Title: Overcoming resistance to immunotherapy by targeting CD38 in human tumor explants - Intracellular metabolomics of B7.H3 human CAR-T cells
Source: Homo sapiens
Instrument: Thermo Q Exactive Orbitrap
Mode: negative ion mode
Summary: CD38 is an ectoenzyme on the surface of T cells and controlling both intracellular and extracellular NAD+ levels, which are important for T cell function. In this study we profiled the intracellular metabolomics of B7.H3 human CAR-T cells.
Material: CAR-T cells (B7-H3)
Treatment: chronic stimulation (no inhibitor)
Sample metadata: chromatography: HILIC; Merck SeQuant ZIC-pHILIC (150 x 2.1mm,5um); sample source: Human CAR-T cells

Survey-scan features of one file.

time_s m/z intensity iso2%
378 391.032 4.0e5 -
378 228.993 3.5e5 -
378 185.009 1.9e5 -
379 364.052 1.1e6 -
379 190.035 7.7e5 -
379 383.046 7.4e5 -
379 102.019 2.3e5 -
379 154.998 2.2e5 -
379 395.073 1.8e5 -
380 99.009 1.2e6 -
380 347.025 8.4e5 -
380 161.009 5.4e5 -
380 201.088 4.5e5 -
380 204.970 3.3e5 -
380 148.043 3.0e5 -
380 319.030 2.4e5 -
380 270.942 1.5e5 -
380 208.985 1.5e5 -
380 125.900 1.5e5 -
382 320.062 3.4e5 -
382 363.037 1.6e5 -
383 289.037 5.3e5 -
383 354.960 2.0e5 -
384 346.084 1.6e5 -
385 302.051 2.4e5 -
385 209.030 2.2e5 -
385 234.033 2.0e5 -
385 236.060 1.8e5 -
392 132.868 2.0e5 -
393 205.035 1.8e5 -
394 173.001 2.4e5 -
400 159.015 1.5e5 -
404 236.004 2.4e5 -
405 254.015 1.1e6 -
405 270.101 4.4e5 -
405 280.957 1.7e5 -
413 246.981 3.2e5 -
413 181.009 2.7e5 -
413 455.128 1.5e5 -
414 257.986 4.3e5 -
414 340.924 3.5e5 -
414 255.012 2.6e5 -
414 276.993 1.5e5 -
416 101.024 1.1e6 -
416 305.022 1.8e5 -
417 127.003 2.9e5 -
417 346.974 1.9e5 -
418 201.025 6.9e5 -
419 155.001 1.1e6 -
419 307.066 8.7e5 -
419 213.088 8.2e5 -
419 99.006 6.8e5 -
419 320.062 5.0e5 -
419 210.037 3.1e5 -
419 231.978 2.5e5 -
419 411.040 2.0e5 -
419 217.002 1.9e5 -
419 451.072 1.8e5 -
419 174.992 1.7e5 -
420 243.061 5.0e5 -
420 150.017 4.5e5 -
420 324.033 4.4e5 -
420 285.072 3.1e5 -
420 107.036 2.7e5 -
420 270.072 1.9e5 -
420 125.900 1.6e5 -
420 269.077 1.6e5 -
421 117.019 1.1e6 -
421 369.007 1.0e6 -
421 134.049 6.4e5 -
421 271.056 4.2e5 -
421 338.099 4.1e5 -
421 227.067 3.8e5 -
421 420.078 3.2e5 -
421 329.031 3.0e5 -
421 387.056 2.7e5 -
421 363.020 2.7e5 -
421 141.006 2.6e5 -
421 301.056 2.6e5 -
421 469.070 2.5e5 -
421 254.030 2.3e5 -
421 435.077 2.2e5 -
421 184.061 2.2e5 -
421 336.081 2.2e5 -
421 220.082 2.0e5 -
421 200.056 2.0e5 -
421 315.072 2.0e5 -
421 142.051 1.9e5 -
421 264.096 1.9e5 -
421 313.067 1.8e5 -
421 298.055 1.7e5 -
421 184.025 1.7e5 -
421 445.074 1.7e5 -
421 148.051 1.6e5 -
421 138.067 1.5e5 -
421 312.119 1.5e5 -
423 123.056 1.4e6 -
423 274.056 1.3e6 11
423 146.046 1.2e6 -
423 201.088 1.2e6 -
423 183.077 1.1e6 -
423 182.093 1.1e6 -
423 329.051 9.9e5 -
423 417.067 9.3e5 -
423 156.030 8.4e5 -
423 465.099 8.0e5 -
423 254.077 7.8e5 -
423 251.003 6.9e5 -
423 152.035 5.8e5 -
423 88.988 5.8e5 -
423 114.019 5.6e5 -
423 83.014 5.6e5 -
423 214.035 5.3e5 -
423 202.072 4.8e5 -
423 303.052 4.6e5 -
423 194.991 4.4e5 -
423 221.066 3.7e5 -
423 140.035 3.4e5 -
423 343.028 3.4e5 -
423 547.151 3.3e5 -
423 170.009 3.3e5 -
423 172.061 3.1e5 -
423 377.035 3.1e5 -
423 407.072 2.6e5 -
423 206.082 2.6e5 -
423 207.050 2.6e5 -
423 177.040 2.5e5 -
423 163.051 2.4e5 -
423 294.082 2.4e5 -
423 412.099 2.2e5 -
423 363.037 2.2e5 -
423 167.046 2.2e5 -
423 350.035 2.1e5 -
423 216.051 2.0e5 -
423 137.024 1.9e5 -
423 124.040 1.8e5 -
423 438.088 1.8e5 -
423 218.066 1.8e5 -
423 240.051 1.8e5 -
423 405.067 1.7e5 -
423 333.082 1.7e5 -
423 267.061 1.6e5 -
423 300.035 1.6e5 -
423 355.077 1.6e5 -
423 260.048 1.6e5 -
423 337.066 1.5e5 -
424 285.024 1.3e6 -
424 317.051 1.2e6 31
424 255.061 1.1e6 -
424 331.066 8.5e5 -
424 311.051 7.7e5 -
424 286.056 5.4e5 -
424 154.998 5.3e5 -
424 203.019 5.2e5 -
424 389.072 5.1e5 -
424 73.029 5.1e5 -
424 377.072 4.9e5 -
424 347.042 4.5e5 -
424 213.040 4.3e5 -
424 395.073 4.2e5 -
424 126.019 4.1e5 -
424 212.056 3.9e5 -
424 265.046 3.2e5 -
424 125.024 3.2e5 -
424 333.046 3.2e5 -
424 128.983 3.0e5 -
424 235.045 2.9e5 -
424 210.040 2.8e5 -
424 256.045 2.8e5 -
424 385.088 2.8e5 -
424 373.021 2.8e5 -
424 170.993 2.7e5 -
424 361.041 2.7e5 -
424 328.067 2.4e5 -
424 211.072 2.4e5 -
424 118.051 2.3e5 -
424 154.051 2.1e5 -
424 306.054 2.0e5 -
424 230.030 1.9e5 -
424 466.083 1.9e5 -
424 225.051 1.9e5 -
424 226.035 1.8e5 -
424 271.045 1.8e5 -
424 199.072 1.7e5 -
424 313.056 1.6e5 -
424 223.008 1.6e5 -
424 136.040 1.6e5 -
424 215.056 1.5e5 -
424 303.072 1.5e5 -
424 328.981 1.5e5 -
425 351.104 7.7e5 -
425 211.024 5.7e5 -
425 198.040 5.5e5 -
425 155.046 5.5e5 -
425 247.045 5.5e5 -
425 140.986 4.0e5 -
425 197.056 3.7e5 -
425 373.040 2.5e5 -
425 121.040 2.3e5 -
425 227.019 2.2e5 -
425 293.114 2.0e5 -
425 159.029 2.0e5 -
425 186.016 1.8e5 -
425 347.061 1.8e5 -
425 153.030 1.5e5 -
426 142.014 1.3e6 -
426 139.999 1.1e6 -
426 199.024 7.5e5 -
426 154.014 6.9e5 -
426 171.066 5.1e5 -
426 244.045 3.6e5 -
426 124.004 2.4e5 -
426 203.036 1.9e5 -
426 299.040 1.7e5 -
426 231.031 1.6e5 -
426 196.025 1.6e5 -
427 339.056 6.6e5 -
427 110.024 4.4e5 -
427 143.035 4.4e5 -
427 381.030 3.9e5 -
427 273.024 3.8e5 -
427 349.040 2.7e5 -
427 209.009 1.8e5 -
427 329.067 1.5e5 -
428 289.056 8.1e5 -
428 158.014 6.0e5 -
428 330.063 5.3e5 -
428 239.019 4.5e5 -
428 178.982 1.7e5 -
429 254.015 1.0e6 -
429 425.083 7.4e5 -
429 359.061 7.2e5 -
429 205.035 7.0e5 -
429 223.045 4.5e5 -
429 98.024 3.3e5 -
429 121.082 3.0e5 -
429 292.067 2.8e5 -
429 327.019 1.9e5 -
429 161.045 1.9e5 -
431 249.061 1.4e6 7
431 182.009 8.3e5 -
431 229.035 5.2e5 -
431 364.051 3.2e5 -
431 467.067 1.5e5 -
431 337.041 1.5e5 -
432 301.067 1.1e6 -
432 245.030 8.1e5 -
432 250.071 3.6e5 -
432 302.051 3.3e5 -
432 353.036 2.5e5 -
432 202.052 2.3e5 -
432 369.046 1.9e5 -
433 217.035 9.2e5 -
433 169.061 5.8e5 -
433 215.067 4.5e5 -
433 197.045 3.0e5 -
433 241.046 2.6e5 -
433 323.049 2.4e5 -
433 300.001 2.3e5 -
433 144.066 2.0e5 -
433 176.020 2.0e5 -
433 216.091 1.6e5 -
433 223.024 1.5e5 -
434 319.066 1.3e6 -
434 151.026 7.0e5 -
434 173.957 2.5e5 -
434 222.024 2.3e5 -
434 112.988 2.0e5 -
435 126.905 9.1e5 -
435 162.960 4.4e5 -
435 241.035 3.4e5 -
435 226.996 2.9e5 -
436 183.041 3.4e5 -
436 245.094 2.4e5 -
438 113.995 6.9e5 -
439 263.040 9.6e5 -
439 284.041 8.7e5 -
439 100.040 7.0e5 -
439 130.998 6.0e5 -
439 71.014 5.5e5 -
439 318.063 4.2e5 -
439 228.931 3.2e5 -
439 145.050 3.1e5 -
439 88.040 3.0e5 -
439 118.051 1.7e5 -
439 188.939 1.5e5 -
440 137.035 9.1e5 -
440 85.029 7.2e5 -
440 391.032 6.9e5 -
440 293.996 6.4e5 -
440 123.902 4.7e5 -
440 361.077 4.5e5 -
440 116.035 3.8e5 -
440 371.062 3.4e5 -
440 425.057 3.1e5 -
440 391.088 3.1e5 -
440 187.097 2.7e5 -
440 100.004 2.4e5 -
440 122.967 2.3e5 -
440 292.891 1.8e5 -
441 371.974 6.7e5 -
441 203.056 4.7e5 -
441 450.947 2.5e5 -
441 213.051 1.7e5 -
441 390.036 1.5e5 -
442 227.067 5.9e5 -
442 104.035 2.2e5 -
442 220.936 1.5e5 -
445 119.066 1.9e5 -
445 191.056 1.5e5 -
446 303.035 1.2e6 -
446 201.004 5.7e5 -
446 182.045 3.3e5 -
446 379.122 2.9e5 -
446 447.089 2.6e5 -
446 181.061 2.2e5 -
446 298.913 2.2e5 -
446 243.014 1.5e5 -
447 228.051 7.4e5 -
448 157.014 2.6e5 -
449 183.077 1.2e6 -
449 287.040 7.1e5 -
449 349.077 2.6e5 -
449 155.035 1.7e5 -
450 258.920 4.5e5 -
450 265.056 4.5e5 -
450 373.077 2.5e5 -
451 453.088 6.1e5 -
451 575.106 4.7e5 -
451 286.061 1.8e5 -
451 253.032 1.6e5 -
453 364.038 4.9e5 -
453 469.083 4.4e5 -
453 183.029 3.7e5 -
453 159.030 2.7e5 -
453 525.116 2.6e5 -
453 246.081 2.3e5 -
454 182.093 1.3e6 -
454 531.115 1.2e6 -
454 150.067 9.1e5 -
454 461.073 8.6e5 -
454 287.057 7.8e5 -
454 152.083 6.4e5 -
454 113.024 6.3e5 -
454 260.054 6.0e5 -
454 185.056 4.7e5 -
454 442.016 4.0e5 -
454 530.119 3.4e5 -
454 254.078 3.3e5 -
454 487.093 2.7e5 -
454 180.077 2.5e5 -
454 547.110 2.0e5 -
454 158.045 1.7e5 -
454 204.075 1.6e5 -
454 146.072 1.6e5 -
455 141.019 8.1e5 -
455 169.014 7.2e5 -
455 291.071 2.9e5 -
455 134.072 2.3e5 -
456 212.075 7.0e5 -
456 225.040 2.3e5 -
456 433.079 1.9e5 -
456 460.077 1.8e5 -
457 189.090 7.1e5 -
457 185.009 3.3e5 -
457 252.068 2.0e5 -
457 125.900 1.8e5 -
457 139.003 1.7e5 -
458 153.019 5.3e5 -
458 172.033 4.2e5 -
458 258.061 2.2e5 -
458 139.051 2.2e5 -
458 174.954 2.0e5 -
458 261.072 1.8e5 -
458 124.004 1.6e5 -
458 257.924 1.5e5 -
460 476.104 4.8e5 -
460 301.067 3.6e5 -
460 391.068 2.6e5 -
460 242.960 1.9e5 -
461 406.062 1.2e6 -
461 170.045 7.6e5 -
461 304.980 7.4e5 -
461 305.032 7.1e5 -
461 429.078 4.8e5 -
461 232.050 3.4e5 -
461 285.973 3.3e5 -
461 278.068 3.1e5 -
461 297.046 2.9e5 -
461 181.014 2.7e5 -
461 283.056 2.2e5 -
461 277.037 1.9e5 -
461 520.989 1.8e5 -
461 492.098 1.8e5 -
461 253.001 1.6e5 -
461 131.015 1.5e5 -
461 287.969 1.5e5 -
462 286.970 1.3e6 -
462 328.047 4.5e5 -
462 207.996 4.1e5 -
